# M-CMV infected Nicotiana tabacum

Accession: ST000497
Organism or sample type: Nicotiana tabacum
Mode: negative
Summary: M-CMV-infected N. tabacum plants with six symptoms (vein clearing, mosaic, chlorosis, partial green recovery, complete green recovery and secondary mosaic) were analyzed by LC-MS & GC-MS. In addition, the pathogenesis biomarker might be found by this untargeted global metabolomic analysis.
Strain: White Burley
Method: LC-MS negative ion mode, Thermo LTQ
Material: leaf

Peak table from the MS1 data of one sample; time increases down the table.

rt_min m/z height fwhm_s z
6.01 835.7 5.7e3 12 -
6.02 654.8 6.3e3 18 -
6.02 862.5 5.0e3 6 -
6.02 711.6 4.4e3 6 -
6.03 282.8 6.3e3 3 -
6.03 423.5 5.3e3 9 -
6.04 353.4 1.4e4 4 1
6.05 350.8 9.3e3 2 -
6.05 907.4 5.9e3 4 1
6.05 942.3 3.1e4 2 1
6.05 886.2 2.2e4 23 -
6.05 693.5 1.5e4 4 1
6.05 329.0 5.5e3 5 -
6.06 776.8 4.3e3 10 -
6.08 820.7 8.5e3 8 -
6.08 741.6 2.2e4 4 1
6.08 699.7 7.1e3 10 1
6.09 817.6 1.3e5 7 1
6.09 561.7 7.5e3 21 -
6.10 793.7 1.7e5 7 1
6.10 173.0 1.9e4 31 -
6.10 518.6 1.4e4 47 -
6.10 848.4 8.7e3 2 -
6.10 277.4 7.9e3 17 1
6.11 459.6 1.1e4 28 -
6.11 394.9 5.2e3 5 -
6.11 311.5 2.0e4 3 1
6.12 409.5 5.3e3 4 -
6.13 367.5 4.5e3 3 -
6.13 853.6 4.5e3 4 -
6.13 779.4 4.4e3 4 -
6.13 372.4 4.3e3 6 -
6.15 891.7 1.8e4 3 -
6.15 859.2 1.4e4 21 -
6.15 911.4 5.7e3 12 -
6.16 937.5 2.3e4 10 1
6.16 773.1 5.4e3 3 -
6.16 863.3 5.1e3 11 -
6.16 815.6 1.8e5 5 1
6.17 666.9 5.4e3 15 -
6.18 861.6 5.3e3 8 -
6.19 280.5 5.1e3 4 -
6.20 787.6 1.2e4 3 1
6.20 860.2 8.1e3 23 -
6.21 862.2 8.8e3 10 -
6.22 373.0 2.8e4 2 1
6.22 844.9 5.5e3 4 -
6.23 871.3 1.9e4 11 -
6.23 329.0 1.7e4 2 1
6.23 717.0 5.5e3 3 -
6.23 941.7 5.0e3 12 1
6.23 747.6 3.3e4 5 1
6.23 779.6 7.6e3 8 1
6.24 845.4 1.3e4 9 1
6.24 848.3 9.7e3 7 1
6.24 884.7 8.7e3 2 -
6.24 815.1 4.5e3 3 -
6.25 745.6 1.6e4 4 1
6.27 133.0 5.6e3 22 -
6.28 144.9 2.8e4 12 -
